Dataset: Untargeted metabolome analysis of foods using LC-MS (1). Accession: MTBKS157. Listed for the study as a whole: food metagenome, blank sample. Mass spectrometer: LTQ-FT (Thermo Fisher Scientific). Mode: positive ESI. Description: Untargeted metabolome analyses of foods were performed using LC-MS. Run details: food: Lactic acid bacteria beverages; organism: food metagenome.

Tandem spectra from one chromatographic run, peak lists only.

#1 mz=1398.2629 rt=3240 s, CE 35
(1283.147 100),(1151.997 93),(1339.895 77),(1152.972 72),(1282.523 60),(1204.168 51),(1334.691 43),(1264.652 37),(1356.934 36),(1078.658 32)

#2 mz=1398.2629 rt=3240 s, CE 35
(1339.474 100),(1334.827 46),(1298.920 36),(1309.306 30),(783.583 26),(742.278 26),(1094.997 24),(1282.918 23),(1077.482 23),(977.586 19),(1264.869 19),(946.742 17)

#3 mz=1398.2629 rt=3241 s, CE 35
(1334.733 100),(1152.009 97),(1339.354 91),(1317.729 73),(1205.659 65),(1318.460 53),(1335.543 36),(1349.248 31),(783.420 27),(1094.576 26)

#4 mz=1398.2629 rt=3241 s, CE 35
(1151.661 100),(1283.091 59),(1339.723 56),(1338.060 44),(946.413 30),(1335.515 28),(1334.585 25),(914.440 23),(1264.661 22),(1094.703 21),(1153.018 21),(1336.747 21),(1365.881 18),(1016.100 18),(1177.501 17)

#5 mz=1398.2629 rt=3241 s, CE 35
(1339.766 100),(1283.412 87),(1094.833 47),(1206.622 44),(1151.737 39),(1335.724 34),(899.575 32),(1189.269 29),(1152.905 29),(1334.693 26),(1376.248 24),(1095.697 24),(898.713 24),(914.658 22),(1177.908 21),(996.355 20),(1336.684 19)

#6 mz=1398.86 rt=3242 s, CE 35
(1339.926 100),(1334.945 88),(1151.789 76),(1335.714 70),(1112.323 61),(1283.185 52),(1077.988 49),(1177.785 49),(1265.896 48),(1206.896 45),(898.759 34),(1169.150 31),(928.321 30),(1366.793 29),(978.270 27)

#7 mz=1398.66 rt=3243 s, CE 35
(1339.851 100),(1335.806 94),(1334.597 89),(864.208 52),(1311.911 50),(1283.215 47)

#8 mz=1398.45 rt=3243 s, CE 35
(1283.327 100),(899.535 98),(1335.186 77),(825.419 71),(1094.702 70)

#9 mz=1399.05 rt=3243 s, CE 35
(1178.322 100),(1151.742 96),(1206.636 85),(1283.142 81),(1339.887 72),(1095.823 65),(1284.084 41),(1153.006 39),(1335.771 38),(1336.795 36),(685.395 33),(1095.060 29),(914.369 29),(1078.267 25),(1265.591 24),(1352.330 23)

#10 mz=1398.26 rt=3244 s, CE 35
(673.162 100),(1348.260 65),(881.033 56),(995.760 40),(738.367 37),(1380.568 32)

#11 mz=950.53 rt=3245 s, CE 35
(911.165 100),(851.006 13),(822.396 11),(766.082 8),(742.340 7),(625.302 5),(914.637 5),(873.787 5),(912.297 4),(835.730 4),(659.963 4),(935.561 4),(901.898 4),(441.481 3),(862.525 3),(803.246 3),(899.559 3),(717.025 2),(763.884 2),(916.628 2),(667.931 2),(794.348 2)

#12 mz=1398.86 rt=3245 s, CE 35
(1283.287 100),(1364.849 56),(1178.181 56),(1334.590 44),(1095.226 41),(1335.584 40),(1339.606 40),(1151.836 39),(898.971 37),(1264.878 28),(1077.509 24)

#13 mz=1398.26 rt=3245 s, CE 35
(1926.088 100),(1998.317 55),(1937.433 39),(1988.586 20),(1890.166 15),(1977.043 13),(1950.907 12),(1858.309 11),(1898.511 9),(1917.597 7),(1925.022 5),(1999.908 5),(1834.728 5),(1920.974 5),(1997.244 5),(1947.853 4),(1764.987 4),(1934.177 4),(1969.601 4),(1979.201 4),(1963.851 3),(1981.308 3),(1973.253 3),(1960.927 3),(1939.143 2),(1970.964 2),(1845.059 2),(1968.714 2),(1843.099 2),(1884.155 2),(1912.062 2),(1810.716 2),(1990.399 2),(1815.985 1),(1907.458 1),(1971.755 1)

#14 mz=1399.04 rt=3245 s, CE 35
(1339.960 100),(1151.931 89),(1283.667 75),(1152.881 65),(1335.618 34),(1334.592 24),(1378.073 24),(1188.571 24),(1371.986 23),(1231.555 22),(1206.813 21)

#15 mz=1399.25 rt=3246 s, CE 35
(1096.625 100),(1339.715 89),(1178.300 87),(1283.397 83),(1151.815 69),(1112.270 63),(1340.388 63),(1335.680 45)

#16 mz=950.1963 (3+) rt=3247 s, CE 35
(1968.302 100),(911.166 38),(1961.937 23),(1309.864 20),(1054.214 19),(1933.281 18),(1204.711 16),(1924.143 16),(1985.483 15),(1965.486 15),(1953.555 12),(1937.853 10),(822.348 8),(1977.595 7),(1866.429 7),(1921.538 7),(1910.293 6),(1899.581 6),(1205.662 6),(1935.175 6),(1054.827 5),(1942.789 5),(1991.812 5),(1996.653 5),(1334.865 5),(873.579 5),(1834.975 4),(1973.194 4),(1310.635 4),(1077.875 4),(913.959 4),(1914.909 3),(1945.311 3),(1858.135 3),(807.780 3),(1974.333 3)

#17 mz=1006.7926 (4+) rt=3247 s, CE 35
(1966.814 100),(1989.271 28),(1991.547 16),(1995.203 12),(1988.339 9),(1905.215 6),(1935.681 5),(1947.936 5),(1996.277 4),(1992.703 4),(1978.345 4),(1866.526 3),(1986.054 2),(1959.930 2),(1983.679 2),(1958.184 2)

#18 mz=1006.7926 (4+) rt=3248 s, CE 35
(1956.513 100),(1944.995 93),(1994.717 61),(1980.548 57),(1958.009 56),(1993.843 53),(1983.310 48),(1977.241 34),(1915.008 33),(1929.675 30),(1926.177 22),(1876.675 16),(969.326 16),(1931.953 16),(1869.122 15),(1972.243 14),(1937.732 12),(1996.108 11),(1897.609 11),(1963.117 8),(1997.675 8),(1950.384 7),(1891.452 7),(1981.702 6),(1785.190 6),(1942.543 6),(1966.081 5),(1969.563 5),(1965.120 5),(1934.572 5),(1959.953 4),(1892.655 4),(1960.903 4),(1939.439 4),(1968.358 4),(1979.403 3)

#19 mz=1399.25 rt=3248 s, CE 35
(1340.143 100),(1077.672 63),(1152.731 58),(1293.177 56),(1033.501 55),(898.953 52)

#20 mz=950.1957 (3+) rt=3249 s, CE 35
(1960.903 100),(1991.311 75),(1997.553 53),(1934.271 45),(1309.798 31),(911.096 25),(1204.677 21),(911.710 13),(1987.902 13),(1205.827 9),(1945.122 9),(1977.248 8),(850.890 8),(1806.994 8),(1882.793 7),(1054.217 7),(1644.007 6),(913.002 6),(1967.628 5),(1949.702 5),(1310.695 4),(1981.290 4),(1161.602 4),(1992.027 4),(1932.078 4),(1980.416 3),(1940.674 3),(1148.752 3),(989.155 3),(1957.875 3),(1903.104 3),(1334.739 3),(1969.659 3),(857.791 3),(1983.786 3),(742.568 3)

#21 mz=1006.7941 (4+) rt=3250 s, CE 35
(1957.920 100),(1974.729 90),(1992.313 72),(1941.861 71),(1971.530 65),(1942.848 63),(1954.647 52),(1952.039 39),(1989.081 33),(1924.911 33),(1874.871 23),(1995.306 23),(1968.432 17),(1877.016 12),(1906.529 11),(989.546 11),(1980.097 11),(1945.518 11),(1886.977 11),(967.807 8),(1750.949 8),(1961.395 7),(1984.376 6),(1932.280 6),(1998.119 6),(1964.116 6),(1876.009 5),(1902.402 5),(1920.544 5),(1977.280 4),(1927.968 4),(894.832 4),(1843.570 4),(1960.198 4),(1987.860 3),(1284.822 3)

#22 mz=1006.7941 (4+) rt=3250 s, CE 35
(1990.007 100),(1875.853 66),(1999.093 65),(1987.411 47),(1928.439 20),(1918.248 12),(1993.928 10),(1963.593 9),(1995.252 8),(1908.067 8),(1939.062 8),(1996.859 6),(1997.794 6),(1955.295 6),(1935.389 6),(1887.528 5),(1104.895 4),(1988.363 3),(1843.628 3),(1992.953 3),(1921.201 3),(1896.948 3),(1835.251 3),(789.072 3),(1914.532 2),(1894.692 2),(1981.204 2)

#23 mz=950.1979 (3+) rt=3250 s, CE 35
(911.442 100),(1204.828 63),(1054.407 59),(1998.936 49),(1310.360 44),(1984.625 37),(1913.671 28),(1309.648 24),(873.705 20),(1965.298 18),(1206.008 15),(822.315 14),(1953.175 13),(1943.236 12),(1974.037 11),(1995.661 11),(1927.621 11),(1931.568 10),(823.056 9),(1990.491 9),(1901.432 9),(758.110 7),(850.984 7),(1334.637 7),(1148.730 6),(1845.415 6),(1055.171 6),(660.091 5),(902.240 4),(742.221 4),(1982.501 4),(1975.122 4),(1852.705 4),(801.595 4),(1914.835 4),(1968.751 4)

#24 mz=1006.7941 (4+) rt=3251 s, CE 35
(1972.678 100),(1943.751 79),(1995.687 48),(1976.020 37),(1919.778 33),(1980.182 32),(1958.362 27),(1987.044 25),(1986.109 23),(1971.505 19),(1892.903 15),(1975.197 14),(1922.259 10),(989.719 9),(1966.502 9),(1885.320 8),(1936.650 8),(1910.538 8),(1887.605 7),(1948.023 7),(968.694 7),(1993.337 7),(1997.464 7),(1132.399 6),(1968.264 6),(1987.849 6),(1951.976 6),(1661.434 6),(1964.298 6),(708.446 5),(1983.844 5),(1961.619 5),(1988.749 5),(1783.883 5),(1865.740 5),(1844.216 4)

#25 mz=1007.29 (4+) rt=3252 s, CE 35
(1986.346 100),(1973.020 45),(1933.175 23),(1983.754 20),(1896.035 14),(1968.610 11),(1961.171 11),(1904.739 10),(1991.522 8),(1950.243 8),(1940.676 7),(1999.758 6),(1975.251 6),(1888.954 5),(1981.139 5),(1909.197 5),(989.935 4),(1914.749 4),(1259.189 3),(1484.243 3),(1999.118 3),(1962.828 3),(1927.365 3),(1791.176 3),(969.508 3),(1987.230 3),(1979.737 3),(957.894 3),(1908.237 2),(1934.143 2),(1874.941 2),(1922.670 2),(1994.206 2),(1854.933 2),(1822.635 2),(1178.282 2)

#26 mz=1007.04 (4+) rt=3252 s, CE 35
(1978.797 100),(1964.268 64),(1954.573 28),(1998.791 23),(1992.801 21),(1987.923 21),(1969.909 20),(1991.826 19),(1994.421 18),(1961.158 17),(1996.948 17),(1885.238 16),(1958.675 14),(1719.723 12),(1825.382 11),(1916.078 10),(1991.099 10),(1970.805 10),(1814.583 8),(1879.571 8),(1897.501 7),(1983.883 7),(1945.809 7),(1937.765 7),(1859.529 6),(1975.329 5),(1050.764 5),(1872.482 5),(1808.547 5),(1983.100 4),(1995.283 4),(1822.690 4),(829.286 4),(1974.719 4),(1772.307 4),(1238.361 3)

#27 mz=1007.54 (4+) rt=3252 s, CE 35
(1996.249 100),(1999.927 13),(1990.430 12),(1956.844 12),(1983.318 11),(1901.088 10),(1991.856 9),(1963.896 9),(1897.133 8),(1933.624 8),(1987.009 8),(1972.647 7),(1997.414 7),(968.325 7),(1952.339 6),(1901.720 4),(1970.701 4),(1977.220 4),(1926.040 4),(1902.854 3),(1942.884 3),(1946.421 3),(1984.461 3),(1965.977 3),(1484.880 3),(969.264 2),(1958.690 2),(990.120 2),(1862.788 2)

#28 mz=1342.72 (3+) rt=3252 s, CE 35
(1958.945 100),(1940.497 54),(1982.789 44),(1942.292 41),(1992.171 34),(1961.866 33),(1994.354 31),(1991.115 24),(1980.427 22),(1993.745 18),(1976.424 17),(1952.999 17),(1946.902 10),(1919.325 9),(1892.679 8),(1998.197 7),(1983.589 6),(1903.415 5),(1925.733 5),(1987.077 5),(1935.549 4),(1799.779 4),(1819.064 4),(1916.490 4),(1948.070 4),(1932.153 3),(1868.020 3),(1886.564 3),(1956.071 3),(1912.891 3),(1902.774 3),(1888.400 3),(1986.133 2),(1971.180 2),(1929.651 2),(1966.975 2)

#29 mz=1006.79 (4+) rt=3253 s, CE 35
(1973.428 100),(1990.575 99),(1986.738 93),(1980.156 65),(1997.059 63),(1964.325 48),(1985.152 41),(1977.580 23),(1943.795 22),(1982.680 19),(1999.824 19),(1906.767 17),(1960.629 15),(1947.228 14),(1972.514 12),(1936.505 10),(1877.361 10),(1863.506 10),(951.795 10),(1976.382 8),(1872.911 7),(1955.894 6),(1978.379 6),(1965.747 5),(1988.717 5),(1749.364 5),(1970.368 5),(1928.668 5),(1841.850 5),(885.929 4),(1781.376 4),(1934.008 4),(1918.226 4),(1967.382 4),(1890.297 4),(1949.023 4)

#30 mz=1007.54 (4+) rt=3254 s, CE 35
(1965.836 100),(1984.022 73),(1994.000 68),(1998.259 60),(990.246 51),(1894.005 31),(968.570 24),(969.220 23),(1971.231 23),(1974.000 19),(1867.358 18),(1817.630 17),(1982.644 17),(1959.970 17),(1968.980 16),(1991.741 16),(1484.621 15),(1286.985 14),(1975.326 14),(1863.736 13),(1927.580 13),(957.183 13),(1057.640 13),(1184.296 13),(944.625 11),(1058.600 11),(1032.595 11),(1979.651 10),(419.148 10),(1907.463 10),(1102.546 10),(583.489 9),(989.328 9),(727.030 8),(1988.893 8),(1469.180 8)

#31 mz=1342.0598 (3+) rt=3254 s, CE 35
(1966.601 100),(1968.792 29),(1983.150 20),(1812.730 18),(1941.263 16),(1973.402 16),(1964.529 14),(1948.497 10),(1834.412 10),(1883.148 9),(1911.141 9),(1880.451 8),(1958.205 7),(1923.507 7),(1975.791 6),(1991.030 6),(1918.463 5),(1943.758 5),(1988.581 5),(1635.117 5),(1881.939 4),(1947.626 4),(1992.095 4),(1927.808 4),(1942.498 4),(1933.600 4),(1889.057 3),(1975.135 3),(1985.751 3),(1945.721 3),(1996.769 3),(1990.132 3),(1243.904 3),(1962.801 2),(1909.863 2),(1865.300 2)

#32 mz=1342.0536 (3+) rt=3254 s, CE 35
(1897.095 100),(1965.444 70),(1982.257 69),(1984.574 66),(1947.172 58),(1992.056 55),(1971.561 41),(1996.589 31),(1891.178 31),(1484.725 23),(1824.457 22),(1830.772 21),(1945.605 21),(1838.553 16),(1903.392 14),(1994.409 13),(1796.802 12),(1241.053 12),(1987.209 12),(1931.748 11),(1057.880 11),(1968.998 9),(1998.310 8),(1917.321 8),(1988.346 8),(1964.086 7),(1936.085 7),(1868.218 6),(1916.356 5),(1884.111 5),(1951.857 5),(1938.038 5),(1778.335 5),(1546.349 5),(1935.483 5),(1860.296 5)

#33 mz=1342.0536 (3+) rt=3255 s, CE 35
(1992.910 100),(1995.980 30),(1851.477 22),(1947.642 21),(1918.127 18),(1914.895 16),(1973.945 12),(1754.820 11),(1967.442 10),(1951.514 10),(1975.281 10),(1946.096 10),(1969.365 9),(1964.738 8),(1977.305 7),(1900.695 7),(1923.539 7),(1988.207 5),(1939.135 4),(1966.606 4),(1985.827 4),(1950.683 4),(1868.788 3),(1949.496 3),(1943.656 3),(1961.477 3),(1907.717 3),(1981.078 3),(1960.377 2),(1991.786 2),(1989.514 2),(1261.712 2),(1981.986 2),(1894.879 2),(1927.613 2)

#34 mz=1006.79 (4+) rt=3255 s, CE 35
(1956.564 100),(1993.162 48),(1981.553 22),(1975.152 17),(1842.256 16),(1984.390 15),(1899.138 13),(1978.669 13),(1996.654 13),(1837.503 13),(1983.548 9),(1933.573 8),(1985.971 8),(1968.226 7),(1987.609 6),(1926.676 6),(1971.203 6),(1989.262 5),(1976.678 5),(1947.129 5),(1997.899 4),(1880.402 4),(1809.229 4),(1972.453 4),(1955.822 4),(1951.346 4),(1843.614 4),(1885.359 3),(1938.283 3),(1954.812 3),(989.687 3),(1990.033 3),(1966.612 2),(1980.780 2),(1905.660 2),(1964.819 2)

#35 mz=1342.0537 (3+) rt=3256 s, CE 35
(1986.048 100),(1998.976 73),(1990.781 70),(1911.336 36),(1963.506 25),(1931.017 24),(1960.333 24),(1905.725 23),(1938.160 21),(1928.855 21),(1484.224 18),(1966.114 17),(1999.684 16),(1976.097 13),(1846.159 10),(1964.984 8),(1956.769 8),(1987.613 8),(1913.618 7),(1419.004 6),(1904.167 6),(1836.645 6),(1879.101 5),(1992.236 5),(1932.080 5),(1255.745 5),(1889.589 4),(1953.974 4),(1877.308 4),(1962.294 4),(1742.779 4),(1949.159 4),(1937.322 4),(1979.362 4),(1975.082 3),(1896.977 3)

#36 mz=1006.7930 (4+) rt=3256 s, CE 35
(1992.058 100),(1951.716 47),(1992.935 35),(1964.725 23),(968.732 23),(1939.151 20),(990.118 18),(1935.764 18),(1999.047 16),(1997.334 16),(969.623 13),(1885.469 13),(1057.651 12),(1032.875 12),(1957.826 8),(1483.728 7),(1184.053 7),(1950.649 6),(1998.136 6),(1990.483 6),(1942.814 5),(583.216 5),(1988.054 5),(1774.047 5),(1916.311 4),(1946.449 4),(1185.538 4),(1071.305 4),(1980.192 4),(1930.916 4),(970.710 4),(1072.604 4),(1995.927 4),(1970.755 4),(1891.575 4),(990.950 4)

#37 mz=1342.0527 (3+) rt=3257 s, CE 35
(1963.895 100),(1948.762 18),(1941.281 18),(1980.426 10),(1915.899 9),(1973.928 8),(1960.108 7),(1999.099 7),(1946.066 6),(1990.397 5),(1924.126 3)

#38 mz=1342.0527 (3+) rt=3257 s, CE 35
(1941.588 100),(1932.849 92),(1985.255 78),(1995.606 28),(1984.423 15),(1989.095 13),(1950.216 11),(1886.097 10),(1977.807 10),(1864.019 9),(1974.991 9),(1884.389 8),(1976.026 7),(1848.971 7),(1989.986 6),(1913.320 6),(1955.222 6),(1943.265 6),(1922.158 6),(1998.833 6),(1924.440 6),(1979.812 6),(1928.279 6),(1892.712 5),(1996.571 5),(1992.851 5),(1954.407 5),(1475.101 4),(1894.430 4),(1904.861 3),(1997.882 3),(1762.029 3),(1761.010 3),(1901.308 3),(1936.624 3),(1958.432 3)

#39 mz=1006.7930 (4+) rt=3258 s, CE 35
(1948.913 100),(1970.573 24),(1919.727 20),(1868.350 14),(969.696 13),(990.219 12),(968.675 11),(1944.045 8),(1999.625 7),(1947.497 6),(1982.667 5),(1922.209 4),(1058.591 3),(1057.535 3),(1967.272 3),(1032.588 3),(1997.362 3),(1485.388 2),(1938.284 2)

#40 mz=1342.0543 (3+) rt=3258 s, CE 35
(1894.408 100),(1951.557 50),(1980.898 49),(1995.069 49),(1909.903 33),(1927.714 21),(1996.959 21),(1966.189 16),(1990.812 15),(1981.793 15),(1987.525 14),(1866.075 13),(1999.322 13),(1901.766 13),(1859.631 12),(1994.061 11),(1920.542 10),(1968.050 10),(1886.851 9),(1958.044 8),(1964.990 8),(1983.029 5),(1986.488 4),(1913.164 4),(1947.749 4),(1885.227 4),(1783.887 3),(1961.643 3),(1851.594 3),(1993.234 3),(1855.810 3),(1943.333 3),(1861.406 3),(1872.484 3),(1973.883 3),(1969.539 2)
